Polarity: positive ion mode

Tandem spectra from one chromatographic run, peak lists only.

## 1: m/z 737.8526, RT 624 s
| m/z | rel. int. |
|---|---|
| 175.131 | 32 |
| 186.123 | 41 |
| 233.172 | 26 |
| 255.159 | 22 |
| 267.178 | 25 |
| 305.878 | 21 |
| 445.276 | 31 |
| 583.380 | 22 |
| 679.460 | 26 |
| 734.824 | 100 |
| 735.160 | 87 |
| 735.492 | 63 |
| 735.840 | 27 |
| 736.174 | 22 |

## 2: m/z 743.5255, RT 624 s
| m/z | rel. int. |
|---|---|
| 117.089 | 6 |
| 233.175 | 6 |
| 325.217 | 5 |
| 725.491 | 7 |
| 725.830 | 10 |
| 726.833 | 5 |
| 740.170 | 77 |
| 740.503 | 100 |
| 740.746 | 5 |
| 740.840 | 70 |
| 741.177 | 33 |
| 741.503 | 17 |
| 741.847 | 6 |
| 743.528 | 14 |

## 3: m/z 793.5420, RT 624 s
| m/z | rel. int. |
|---|---|
| 352.226 | 6 |
| 740.173 | 8 |
| 745.168 | 7 |
| 774.537 | 23 |
| 788.857 | 7 |
| 789.205 | 24 |
| 789.542 | 100 |
| 789.680 | 10 |
| 789.876 | 62 |
| 790.208 | 31 |
| 790.573 | 9 |
| 790.863 | 10 |
| 791.050 | 9 |
| 793.540 | 62 |

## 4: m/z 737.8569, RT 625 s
| m/z | rel. int. |
|---|---|
| 81.033 | 26 |
| 157.119 | 30 |
| 387.231 | 34 |
| 447.287 | 26 |
| 641.427 | 24 |
| 679.468 | 27 |
| 734.029 | 24 |
| 734.171 | 30 |
| 734.828 | 79 |
| 735.158 | 100 |
| 735.507 | 57 |
| 735.830 | 56 |
| 736.003 | 29 |
| 736.174 | 34 |

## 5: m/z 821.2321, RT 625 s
| m/z | rel. int. |
|---|---|
| 175.133 | 18 |
| 409.774 | 16 |
| 725.831 | 17 |
| 798.526 | 15 |
| 799.544 | 18 |
| 803.889 | 17 |
| 817.239 | 15 |
| 817.549 | 43 |
| 817.882 | 41 |
| 818.220 | 100 |
| 818.554 | 43 |
| 818.872 | 31 |
| 819.063 | 24 |
| 819.232 | 41 |

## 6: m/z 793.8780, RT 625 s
| m/z | rel. int. |
|---|---|
| 740.173 | 14 |
| 740.841 | 17 |
| 741.160 | 12 |
| 774.204 | 14 |
| 774.533 | 27 |
| 775.187 | 12 |
| 789.209 | 17 |
| 789.536 | 38 |
| 789.878 | 82 |
| 790.203 | 33 |
| 790.549 | 27 |
| 791.555 | 13 |
| 792.232 | 21 |
| 793.879 | 100 |

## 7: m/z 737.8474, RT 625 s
| m/z | rel. int. |
|---|---|
| 267.177 | 29 |
| 286.856 | 28 |
| 325.222 | 38 |
| 389.251 | 31 |
| 409.268 | 39 |
| 438.288 | 31 |
| 467.319 | 45 |
| 692.703 | 32 |
| 734.031 | 51 |
| 734.827 | 79 |
| 735.167 | 88 |
| 735.499 | 100 |
| 735.827 | 52 |
| 736.193 | 31 |

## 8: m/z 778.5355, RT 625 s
| m/z | rel. int. |
|---|---|
| 725.500 | 10 |
| 725.830 | 12 |
| 726.494 | 3 |
| 759.531 | 4 |
| 759.852 | 7 |
| 774.195 | 5 |
| 774.528 | 100 |
| 774.861 | 98 |
| 775.198 | 62 |
| 775.537 | 23 |
| 775.854 | 9 |
| 776.206 | 4 |
| 776.540 | 7 |
| 778.533 | 13 |

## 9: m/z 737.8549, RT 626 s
| m/z | rel. int. |
|---|---|
| 157.119 | 34 |
| 233.169 | 42 |
| 343.895 | 29 |
| 466.307 | 45 |
| 467.311 | 32 |
| 468.813 | 39 |
| 496.333 | 37 |
| 525.344 | 29 |
| 563.379 | 38 |
| 734.525 | 39 |
| 734.831 | 84 |
| 735.159 | 100 |
| 735.497 | 40 |
| 735.830 | 70 |

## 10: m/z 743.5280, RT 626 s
| m/z | rel. int. |
|---|---|
| 87.044 | 9 |
| 563.380 | 8 |
| 679.469 | 9 |
| 725.506 | 9 |
| 725.835 | 20 |
| 737.523 | 8 |
| 740.012 | 11 |
| 740.176 | 100 |
| 740.238 | 12 |
| 740.507 | 77 |
| 740.842 | 68 |
| 741.178 | 23 |
| 741.522 | 18 |
| 743.521 | 26 |

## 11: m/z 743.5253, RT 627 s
| m/z | rel. int. |
|---|---|
| 117.089 | 7 |
| 344.902 | 11 |
| 496.337 | 8 |
| 679.469 | 6 |
| 719.494 | 6 |
| 725.486 | 9 |
| 739.749 | 7 |
| 740.173 | 66 |
| 740.505 | 100 |
| 740.617 | 6 |
| 740.841 | 65 |
| 741.174 | 22 |
| 741.503 | 17 |
| 743.529 | 24 |

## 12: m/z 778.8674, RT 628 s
| m/z | rel. int. |
|---|---|
| 725.496 | 16 |
| 725.829 | 6 |
| 725.857 | 6 |
| 759.529 | 10 |
| 759.859 | 12 |
| 760.529 | 7 |
| 774.532 | 30 |
| 774.863 | 100 |
| 775.194 | 70 |
| 775.533 | 35 |
| 775.862 | 11 |
| 776.059 | 8 |
| 776.747 | 10 |
| 778.867 | 44 |

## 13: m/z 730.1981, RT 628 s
| m/z | rel. int. |
|---|---|
| 87.043 | 7 |
| 685.436 | 13 |
| 686.404 | 6 |
| 686.445 | 9 |
| 725.490 | 8 |
| 725.837 | 7 |
| 726.165 | 58 |
| 726.224 | 9 |
| 726.499 | 100 |
| 726.832 | 53 |
| 727.159 | 13 |
| 727.399 | 7 |
| 727.496 | 10 |
| 727.984 | 7 |

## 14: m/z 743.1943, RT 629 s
| m/z | rel. int. |
|---|---|
| 99.079 | 13 |
| 175.132 | 12 |
| 247.826 | 12 |
| 726.161 | 12 |
| 739.504 | 14 |
| 740.042 | 18 |
| 740.176 | 53 |
| 740.243 | 26 |
| 740.509 | 100 |
| 740.841 | 44 |
| 741.002 | 15 |
| 741.181 | 33 |
| 741.505 | 22 |
| 743.195 | 19 |

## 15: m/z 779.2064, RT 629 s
| m/z | rel. int. |
|---|---|
| 725.502 | 24 |
| 725.812 | 16 |
| 759.521 | 42 |
| 759.853 | 31 |
| 760.188 | 33 |
| 774.528 | 16 |
| 774.869 | 22 |
| 775.200 | 100 |
| 775.536 | 69 |
| 775.865 | 22 |
| 776.047 | 13 |
| 776.556 | 22 |
| 777.546 | 19 |
| 779.204 | 72 |

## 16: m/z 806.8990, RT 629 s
| m/z | rel. int. |
|---|---|
| 405.255 | 14 |
| 524.861 | 14 |
| 759.857 | 19 |
| 789.507 | 15 |
| 801.555 | 13 |
| 802.874 | 20 |
| 803.207 | 46 |
| 803.544 | 100 |
| 803.871 | 62 |
| 804.060 | 21 |
| 804.208 | 36 |
| 804.554 | 20 |
| 805.049 | 22 |
| 806.894 | 19 |

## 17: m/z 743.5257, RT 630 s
| m/z | rel. int. |
|---|---|
| 115.074 | 22 |
| 117.093 | 23 |
| 175.130 | 21 |
| 305.873 | 21 |
| 325.216 | 26 |
| 739.839 | 26 |
| 739.990 | 36 |
| 740.169 | 100 |
| 740.228 | 24 |
| 740.507 | 92 |
| 740.849 | 81 |
| 741.521 | 23 |
| 741.846 | 22 |
| 743.536 | 54 |

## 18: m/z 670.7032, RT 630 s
| m/z | rel. int. |
|---|---|
| 79.062 | 12 |
| 101.094 | 14 |
| 265.941 | 14 |
| 286.683 | 11 |
| 339.896 | 13 |
| 517.024 | 15 |
| 546.343 | 13 |
| 665.439 | 13 |
| 667.197 | 18 |
| 667.445 | 17 |
| 667.674 | 12 |
| 668.462 | 22 |
| 668.909 | 11 |
| 670.699 | 100 |

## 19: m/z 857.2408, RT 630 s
| m/z | rel. int. |
|---|---|
| 229.161 | 28 |
| 562.394 | 18 |
| 745.864 | 20 |
| 760.183 | 21 |
| 808.214 | 21 |
| 837.552 | 20 |
| 838.234 | 26 |
| 853.242 | 56 |
| 853.582 | 73 |
| 854.595 | 29 |
| 855.089 | 28 |
| 855.265 | 24 |
| 855.599 | 28 |
| 857.253 | 100 |

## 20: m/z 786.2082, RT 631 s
| m/z | rel. int. |
|---|---|
| 387.233 | 29 |
| 389.260 | 35 |
| 496.325 | 28 |
| 726.500 | 27 |
| 744.004 | 29 |
| 759.523 | 100 |
| 759.854 | 87 |
| 760.183 | 86 |
| 760.536 | 40 |
| 783.528 | 66 |
| 783.875 | 31 |
| 784.025 | 27 |
| 784.200 | 41 |
| 784.549 | 38 |

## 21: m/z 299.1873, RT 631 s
| m/z | rel. int. |
|---|---|
| 90.978 | 52 |
| 129.981 | 43 |
| 189.845 | 40 |
| 190.069 | 43 |
| 212.985 | 100 |
| 229.896 | 52 |
| 242.109 | 58 |
| 279.154 | 45 |
| 283.173 | 48 |
| 297.130 | 43 |
| 297.162 | 48 |
| 297.279 | 43 |
